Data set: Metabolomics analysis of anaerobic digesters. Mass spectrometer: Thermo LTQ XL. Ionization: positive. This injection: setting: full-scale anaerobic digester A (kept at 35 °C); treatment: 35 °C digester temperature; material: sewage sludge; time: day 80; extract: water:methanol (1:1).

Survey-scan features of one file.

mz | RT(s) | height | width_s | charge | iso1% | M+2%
59.060 | 327 | 4.5e5 | 6 | - | - | -
112.050 | 330 | 2.4e6 | 4 | - | - | -
79.989 | 330 | 8.9e5 | 5 | 1 | 1 | -
64.015 | 331 | 5.2e5 | 7 | - | - | -
152.056 | 332 | 7.0e5 | 10 | - | - | -
79.989 | 333 | 9.1e5 | 4 | 1 | 1 | -
164.110 | 333 | 5.4e5 | 11 | - | - | -
112.050 | 334 | 2.4e6 | 4 | - | - | -
274.274 | 334 | 4.2e6 | 41 | 1 | 15 | 1
228.098 | 334 | 1.1e6 | 36 | - | - | -
112.050 | 335 | 2.5e6 | 12 | 1 | 2 | -
79.989 | 335 | 9.9e5 | 10 | - | - | -
64.015 | 335 | 5.6e5 | 4 | - | - | -
59.060 | 335 | 4.9e5 | 11 | - | - | -
112.050 | 343 | 2.1e6 | 4 | - | - | -
112.050 | 344 | 2.2e6 | 8 | - | - | -
79.989 | 344 | 9.4e5 | 8 | 1 | 1 | -
164.110 | 344 | 7.6e5 | 14 | 1 | 3 | -
152.056 | 346 | 1.0e6 | 15 | 1 | 3 | -
64.015 | 348 | 5.1e5 | 10 | - | - | -
59.060 | 351 | 6.3e5 | 17 | - | - | -
268.104 | 351 | 5.0e5 | 34 | 1 | 7 | -
79.989 | 352 | 7.2e5 | 5 | - | - | -
112.050 | 353 | 1.1e6 | 8 | 1 | 2 | -
453.343 | 353 | 1.3e6 | 18 | 1 | 14 | 2
79.989 | 353 | 7.4e5 | 9 | - | - | -
152.056 | 355 | 9.6e5 | 11 | - | - | -
475.325 | 355 | 9.6e5 | 13 | 1 | 13 | 2
79.989 | 363 | 4.7e5 | 5 | - | - | -
164.110 | 369 | 1.2e6 | 5 | - | - | -
59.060 | 369 | 6.3e5 | 17 | - | - | -
290.269 | 374 | 2.3e6 | 11 | 1 | 12 | -
304.300 | 374 | 4.7e5 | 7 | 1 | 16 | 2
59.060 | 377 | 4.7e5 | 3 | - | - | -
59.060 | 381 | 4.4e5 | 4 | - | - | -
274.274 | 382 | 2.0e7 | 22 | 1 | 17 | 1
59.060 | 383 | 4.4e5 | 3 | - | - | -
101.071 | 390 | 4.2e5 | 3 | - | - | -
318.300 | 396 | 1.2e6 | 17 | 1 | 11 | 1
59.060 | 396 | 6.6e5 | 13 | - | - | -
